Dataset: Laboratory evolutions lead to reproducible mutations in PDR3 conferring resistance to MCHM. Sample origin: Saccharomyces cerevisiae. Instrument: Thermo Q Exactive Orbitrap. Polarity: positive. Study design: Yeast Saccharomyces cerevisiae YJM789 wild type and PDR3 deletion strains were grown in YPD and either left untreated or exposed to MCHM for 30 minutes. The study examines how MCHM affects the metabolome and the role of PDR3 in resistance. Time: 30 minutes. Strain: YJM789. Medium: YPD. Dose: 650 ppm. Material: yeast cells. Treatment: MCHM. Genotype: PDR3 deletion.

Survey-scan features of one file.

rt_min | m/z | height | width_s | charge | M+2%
0.55 | 227.103 | 2.2e6 | 7 | 1 | -
0.55 | 173.108 | 8.6e5 | 6 | - | -
0.55 | 138.115 | 6.1e5 | 4 | - | -
0.55 | 175.072 | 5.6e5 | 6 | - | -
0.55 | 181.080 | 5.1e5 | 4 | - | -
0.55 | 171.113 | 2.6e5 | 4 | - | -
0.55 | 138.105 | 2.5e5 | 5 | - | -
0.55 | 219.036 | 2.1e5 | 4 | - | -
0.55 | 158.045 | 2.0e5 | 4 | - | -
0.55 | 249.085 | 1.8e5 | 6 | - | -
0.55 | 255.150 | 1.3e5 | 4 | - | -
0.56 | 178.134 | 2.5e6 | 3 | 1 | -
0.56 | 189.087 | 1.0e6 | 6 | - | -
0.56 | 139.123 | 9.8e5 | 4 | - | -
0.56 | 211.069 | 6.5e5 | 6 | - | -
0.56 | 293.113 | 5.8e5 | 10 | 1 | -
0.56 | 195.150 | 5.7e5 | 6 | - | -
0.56 | 237.160 | 5.5e5 | 4 | - | -
0.56 | 221.092 | 2.1e5 | 9 | - | -
0.56 | 314.129 | 2.0e5 | 11 | - | -
0.56 | 460.254 | 1.8e5 | 3 | - | -
0.56 | 144.066 | 1.3e5 | 7 | - | -
0.56 | 158.060 | 1.3e5 | 10 | - | -
0.56 | 369.189 | 1.2e5 | 28 | - | -
0.56 | 241.118 | 1.1e5 | 3 | - | -
0.56 | 320.288 | 1.1e5 | 47 | - | -
0.56 | 378.358 | 1.1e5 | 22 | - | -
0.56 | 556.442 | 1.1e5 | 17 | - | -
0.56 | 285.160 | 1.0e5 | 5 | - | -
0.56 | 306.264 | 9.6e4 | 43 | - | -
0.56 | 410.275 | 9.5e4 | 10 | - | -
0.56 | 172.061 | 9.2e4 | 3 | - | -
0.56 | 79.030 | 9.2e4 | 7 | - | -
0.56 | 152.949 | 8.9e4 | 8 | - | -
0.56 | 328.233 | 8.6e4 | 10 | - | -
0.56 | 393.209 | 8.2e4 | 8 | - | -
0.57 | 272.186 | 2.1e6 | 4 | 1 | -
0.57 | 215.118 | 1.6e6 | 4 | - | -
0.57 | 140.053 | 6.8e5 | 4 | - | -
0.57 | 124.100 | 6.4e5 | 4 | - | -
